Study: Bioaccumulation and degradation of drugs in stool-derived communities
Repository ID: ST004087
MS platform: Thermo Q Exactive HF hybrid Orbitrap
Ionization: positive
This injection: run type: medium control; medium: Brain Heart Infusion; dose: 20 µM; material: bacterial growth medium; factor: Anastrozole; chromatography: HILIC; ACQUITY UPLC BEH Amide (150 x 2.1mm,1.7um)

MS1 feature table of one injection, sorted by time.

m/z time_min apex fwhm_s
279.1479 0.40 2.0e6 2
359.3163 0.40 1.9e6 2
600.1924 0.40 1.5e6 2
226.1218 0.40 1.4e6 2
454.2621 0.40 1.2e6 2
210.1161 0.40 1.1e6 2
500.2667 0.40 1.1e6 2
239.1281 0.40 9.7e5 2
295.2703 0.40 9.4e5 2
178.1227 0.40 9.2e5 2
147.1129 0.40 8.9e5 5
217.1072 0.40 7.7e5 2
65.2587 0.40 7.0e5 2
433.1273 0.40 6.8e5 2
174.9536 0.40 5.3e5 2
163.0755 0.40 4.9e5 2
209.1082 0.40 4.2e5 2
170.9852 0.40 3.4e5 2
331.2847 0.40 4.1e6 2
431.2090 0.40 4.0e6 2
234.1324 0.40 2.1e6 2
172.9565 0.40 2.0e6 2
135.0919 0.40 1.8e6 3
426.2305 0.40 1.2e6 2
313.2744 0.40 1.2e6 2
250.1648 0.40 1.1e6 2
151.1231 0.40 1.0e6 2
472.2361 0.40 7.8e5 2
182.9702 0.40 3.8e5 2
222.1853 0.41 2.7e6 3
355.2844 0.41 2.6e6 2
373.2949 0.41 2.5e6 2
531.1344 0.41 2.5e6 2
572.1607 0.41 2.3e6 2
207.0864 0.41 1.7e6 2
348.3114 0.41 1.7e6 2
64.0163 0.41 9.6e5 2
150.0915 0.41 7.7e5 3
327.2531 0.42 3.4e6 2
73.0653 0.42 3.3e6 1
345.2639 0.42 3.0e6 2
229.1337 0.42 1.6e6 2
164.1071 0.42 1.1e6 3
228.1960 0.42 7.2e5 3
222.1127 0.42 6.5e5 3
97.0652 0.42 6.4e5 1
322.2125 0.42 5.7e5 1
105.0702 0.42 5.5e5 4
200.1647 0.42 5.1e5 6
186.1490 0.42 4.9e5 5
320.1706 0.42 4.9e5 2
172.1334 0.42 4.0e5 3
135.1018 0.42 4.4e6 1
227.1755 0.42 3.9e6 1
181.1337 0.42 3.3e6 2
207.1858 0.42 3.1e6 1
111.0205 0.42 2.9e6 2
138.0915 0.42 2.8e6 2
179.1544 0.42 2.3e6 2
184.1333 0.42 1.9e6 1
170.1177 0.42 1.8e6 2
151.0755 0.42 1.5e6 1
422.3477 0.42 1.5e6 1
195.1495 0.42 1.4e6 1
196.0970 0.42 1.2e6 10
218.1176 0.42 1.2e6 2
215.1180 0.42 1.2e6 1
146.0602 0.42 1.1e6 1
226.0122 0.42 1.1e6 12
194.1178 0.42 1.1e6 2
242.2844 0.42 1.0e6 1
223.1444 0.42 1.0e6 1
224.1284 0.42 9.7e5 1
301.1758 0.42 9.4e5 1
236.1284 0.42 9.1e5 1
208.0971 0.42 8.9e5 2
251.1856 0.42 7.9e5 3
148.0758 0.42 7.7e5 1
343.2232 0.42 7.6e5 2
148.0605 0.42 6.8e5 8
174.0916 0.42 6.7e5 1
221.1287 0.42 6.5e5 2
208.1334 0.42 6.4e5 1
206.0813 0.42 6.4e5 1
89.0601 0.42 6.3e5 8
200.1073 0.42 6.0e5 1
205.0974 0.42 5.5e5 3
176.0706 0.42 5.1e5 2
194.0813 0.42 4.9e5 2
259.1445 0.42 4.8e5 2
162.0915 0.42 4.6e5 2
276.1234 0.42 4.0e5 5
203.1181 0.42 3.9e5 2
217.0972 0.42 3.4e5 4
305.8996 0.43 4.7e6 2
154.9903 0.43 4.6e6 7
231.1129 0.43 3.9e6 2
213.1599 0.43 3.6e6 1
430.2010 0.43 3.2e6 1
210.1126 0.43 2.8e6 3
116.1437 0.43 2.7e6 2
181.9884 0.43 2.5e6 7
326.9203 0.43 2.4e6 2
224.0119 0.43 2.3e6 7
110.5222 0.43 2.2e6 2
207.1130 0.43 2.2e6 2
193.1337 0.43 2.1e6 2
393.1223 0.43 2.0e6 2
453.3076 0.43 2.0e6 2
95.0608 0.43 1.9e6 1
354.1116 0.43 1.8e6 2
356.2548 0.43 1.8e6 2
179.1180 0.43 1.7e6 3
274.2742 0.43 1.7e6 1
359.8191 0.43 1.7e6 2
138.0551 0.43 1.7e6 7
102.0917 0.43 1.7e6 1
261.1600 0.43 1.7e6 1
178.0864 0.43 1.7e6 2
241.1701 0.43 1.5e6 1
368.1271 0.43 1.5e6 1
120.0447 0.43 1.5e6 4
227.1544 0.43 1.5e6 1
112.0183 0.43 1.4e6 2
317.2075 0.43 1.4e6 1
196.1334 0.43 1.4e6 2
285.8937 0.43 1.4e6 2
168.1021 0.43 1.3e6 7
253.1549 0.43 1.3e6 2
230.1177 0.43 1.3e6 2
65.0061 0.43 1.2e6 3
182.1177 0.43 1.2e6 3
342.1817 0.43 1.2e6 2
301.2124 0.43 1.2e6 2
219.1130 0.43 1.1e6 2
130.1592 0.43 1.1e6 2
209.1287 0.43 1.1e6 9
166.1228 0.43 1.1e6 2
350.1002 0.43 1.1e6 2
256.1594 0.43 1.1e6 1
247.1442 0.43 1.0e6 1
241.0972 0.43 1.0e6 1
202.1440 0.43 1.0e6 1
219.1745 0.43 1.0e6 1
190.0864 0.43 1.0e6 2
140.0707 0.43 1.0e6 3
136.0758 0.43 9.9e5 5
83.0609 0.43 9.8e5 1
183.1494 0.43 9.7e5 2
418.2344 0.43 9.7e5 2
327.9185 0.43 9.5e5 2
311.0690 0.43 8.7e5 2
177.1023 0.43 8.5e5 3
332.9115 0.43 8.2e5 2
173.0923 0.43 7.8e5 1
201.1024 0.43 7.1e5 2
169.1338 0.43 6.3e5 3
237.1235 0.43 6.3e5 2
175.0867 0.43 6.1e5 3
191.1181 0.43 6.0e5 3
252.1709 0.43 5.6e5 2
237.1599 0.43 5.6e5 2
271.2017 0.43 5.6e5 2
257.1288 0.43 5.4e5 1
179.0816 0.43 5.3e5 2
234.1126 0.43 5.1e5 2
331.2232 0.43 5.0e5 2
124.0396 0.43 4.6e5 5
235.1080 0.43 4.5e5 2
236.1397 0.43 4.4e5 3
111.9687 0.43 4.3e5 3
127.0392 0.43 4.3e5 3
210.0585 0.43 4.2e5 3
251.1391 0.43 4.1e5 3
128.1072 0.43 3.8e5 8
225.1600 0.43 3.6e5 2
134.0602 0.43 3.3e5 3
386.0802 0.43 3.2e6 3
164.0707 0.43 2.8e6 3
287.1967 0.43 2.1e6 2
158.0813 0.43 1.5e6 9
433.8194 0.43 1.3e6 2
354.2389 0.43 1.1e6 2
169.0609 0.43 8.9e5 1
61.2815 0.43 8.9e5 2
160.0970 0.43 8.9e5 3
340.2235 0.43 8.2e5 2
246.8628 0.43 8.2e5 2
122.0603 0.43 8.1e5 2
405.8247 0.43 7.8e5 2
427.1066 0.43 7.7e5 3
358.1764 0.43 6.8e5 3
283.1655 0.43 6.6e5 2
212.1416 0.43 6.5e5 2
343.0584 0.43 6.5e5 2
303.9044 0.43 6.3e5 2
487.2921 0.43 5.3e5 1
142.1228 0.43 5.3e5 3
141.0660 0.43 4.8e5 2
189.1023 0.43 4.4e5 3
